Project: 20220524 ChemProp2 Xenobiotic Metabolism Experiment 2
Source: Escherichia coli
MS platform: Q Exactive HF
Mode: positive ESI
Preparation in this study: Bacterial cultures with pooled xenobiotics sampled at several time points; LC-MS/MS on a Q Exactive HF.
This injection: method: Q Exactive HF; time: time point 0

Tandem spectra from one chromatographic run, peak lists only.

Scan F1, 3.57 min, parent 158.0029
72.0813:5 78.9976:9 97.0079:37 106.9922:23 113.0599:4 125.0025:100 148.0189:5

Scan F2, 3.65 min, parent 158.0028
72.0815:4 78.9975:10 97.0079:35 106.9922:22 113.0595:4 125.0025:100 148.0186:4

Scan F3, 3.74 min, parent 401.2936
74.0969:100 183.1620:13 224.8292:16 224.8520:6 316.3949:6

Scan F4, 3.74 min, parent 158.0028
72.0814:4 78.9975:9 97.0079:36 106.9922:21 113.0600:4 125.0025:100 148.0183:4

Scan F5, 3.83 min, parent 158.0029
72.0814:4 78.9975:8 97.0079:35 106.9921:22 113.0597:4 125.0025:100 148.0184:5

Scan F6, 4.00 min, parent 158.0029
72.0814:4 78.9974:9 97.0079:33 106.9922:24 113.0598:5 125.0025:100 148.0184:4

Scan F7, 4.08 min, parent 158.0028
72.0813:4 78.9975:10 97.0079:37 106.9921:23 113.0599:3 125.0025:100 148.0185:4

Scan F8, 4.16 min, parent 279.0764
204.0431:4 205.0760:44 219.0564:6 224.8360:6 233.0707:55 251.0812:100 279.0743:59

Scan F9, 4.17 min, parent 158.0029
72.0813:4 78.9975:9 97.0079:37 106.9922:22 113.0600:4 125.0025:100 148.0181:4

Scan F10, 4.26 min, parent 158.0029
72.0813:5 78.9975:9 97.0079:36 106.9921:22 113.0595:4 125.0026:100 148.0181:4

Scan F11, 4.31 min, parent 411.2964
57.0704:15 74.0970:100 218.8562:19 218.8827:37 233.8388:6

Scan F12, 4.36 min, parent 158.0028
57.0705:6 72.0814:5 78.9975:8 97.0079:35 102.0916:17 106.9921:21 113.0597:4 125.0025:100 148.0185:4

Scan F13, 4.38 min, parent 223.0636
57.0705:100 91.0578:56 111.0711:45 118.9881:48 123.0813:46 159.1165:45

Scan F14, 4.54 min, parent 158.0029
72.0814:5 78.9975:8 97.0079:41 102.0915:3 106.9921:22 113.0598:5 125.0026:100 148.0185:6

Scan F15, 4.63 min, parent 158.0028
72.0814:5 78.9976:9 97.0079:33 106.9921:24 113.0601:5 125.0026:100 148.0185:5

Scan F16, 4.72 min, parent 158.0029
72.0812:6 78.9974:9 97.0079:39 106.9922:23 113.0603:5 125.0025:100 148.0181:4

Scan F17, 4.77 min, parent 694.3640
57.0706:11 74.0969:100

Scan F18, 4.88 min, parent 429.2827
91.0575:16 167.0560:7 224.8445:12 359.0299:9 387.2343:13 429.2815:100

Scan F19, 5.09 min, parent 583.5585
57.0705:9 71.0857:4 114.0724:10 270.2787:10 296.2751:100 303.3411:4 469.9405:3 583.5563:11

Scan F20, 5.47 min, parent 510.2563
62.9821:4 124.9374:73 142.9475:16 167.9795:97 185.9900:52 218.8751:45 449.2018:41 467.2127:23 510.2555:100

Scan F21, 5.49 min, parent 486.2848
57.0704:10 74.0970:100 89.7204:5 90.6588:4 121.3406:5 186.6125:5 195.3626:5 195.3835:5 218.5737:31 218.6008:15 265.5486:4 303.3219:9

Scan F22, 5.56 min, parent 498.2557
62.9821:9 124.9376:15 167.9792:36 185.9896:6 224.8657:7 437.1375:7 437.2030:100 498.2546:24

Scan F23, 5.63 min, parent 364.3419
57.0704:11 58.6126:3 61.1210:4 74.0969:100 106.1760:4 106.8388:3 113.2579:4 193.5156:4 194.7405:3 218.3457:42

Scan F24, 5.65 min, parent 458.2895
57.0705:12 74.0969:100 133.0647:11

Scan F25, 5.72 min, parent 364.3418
57.0705:11 74.0970:100

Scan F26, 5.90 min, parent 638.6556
57.0704:5 61.0765:3 74.0971:31 277.0488:4 281.2949:29 282.2788:99 299.3043:22 303.3291:9 309.3254:22 310.3098:100 313.9660:3 327.3373:21 565.5635:10

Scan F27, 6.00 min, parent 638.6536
74.0969:31 162.9783:4 223.0597:4 265.9765:4 275.0398:4 281.2955:27 282.2789:100 283.2606:5 299.3058:26 303.3242:16 309.3254:17 310.2691:5 310.3094:76 327.3381:22 539.6197:5 565.5632:9

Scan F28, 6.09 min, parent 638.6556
57.0704:5 74.0970:35 219.8991:11 281.2946:20 282.2788:100 282.3145:4 299.3056:23 309.3254:28 310.3101:97 327.3367:24 565.5671:12

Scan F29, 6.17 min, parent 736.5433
57.0706:18 74.0970:100 217.8507:8 217.8773:16 303.3378:4 345.1609:6 383.1374:3 439.2028:10 495.2665:20 551.3269:38 607.3911:24 663.4543:17

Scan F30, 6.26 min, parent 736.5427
57.0705:19 74.0969:100 345.1604:7 383.1405:3 439.2039:11 495.2655:21 551.3275:49 607.3907:27 663.4524:20

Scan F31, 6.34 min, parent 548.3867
57.0705:13 74.0969:100 82.9452:4 90.9770:3 219.9056:8 530.4811:3

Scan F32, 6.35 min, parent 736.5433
57.0705:15 74.0970:100 303.3148:4 303.3523:3 345.1612:7 439.2022:7 495.2650:19 551.3280:42 607.3925:25 663.4534:20

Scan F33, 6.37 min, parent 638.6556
57.0704:5 74.0970:36 220.7623:4 281.2947:24 282.2787:100 299.3052:23 309.3262:27 310.3099:98 327.3372:20 565.5667:11

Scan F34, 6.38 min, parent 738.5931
57.0706:3 62.0606:10 72.0450:42 74.0971:12 118.0500:100

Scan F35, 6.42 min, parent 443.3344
82.1167:4 90.9771:5 193.0633:4 303.3441:5 409.2385:4 443.3344:100

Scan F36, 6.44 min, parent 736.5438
57.0705:18 74.0970:100 220.2183:15 345.1606:5 439.2008:7 495.2648:19 551.3292:28 607.3949:16 663.4608:13

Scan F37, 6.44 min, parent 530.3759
57.0705:11 74.0970:100 303.3416:3 345.1596:9 401.2235:31 457.2855:5

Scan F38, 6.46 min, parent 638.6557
57.0705:5 74.0970:39 281.2946:26 282.2788:98 299.3051:25 303.3182:4 309.3261:29 310.3099:100 327.3361:22 565.5637:10

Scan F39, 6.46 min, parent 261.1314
59.9397:4 70.0654:12 83.9994:4 90.8601:4 107.0492:6 135.0018:10 136.0756:10 168.8970:4 224.8840:11 261.1304:100

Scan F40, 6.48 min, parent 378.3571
57.0705:12 74.0970:100 106.9506:6 184.8892:20
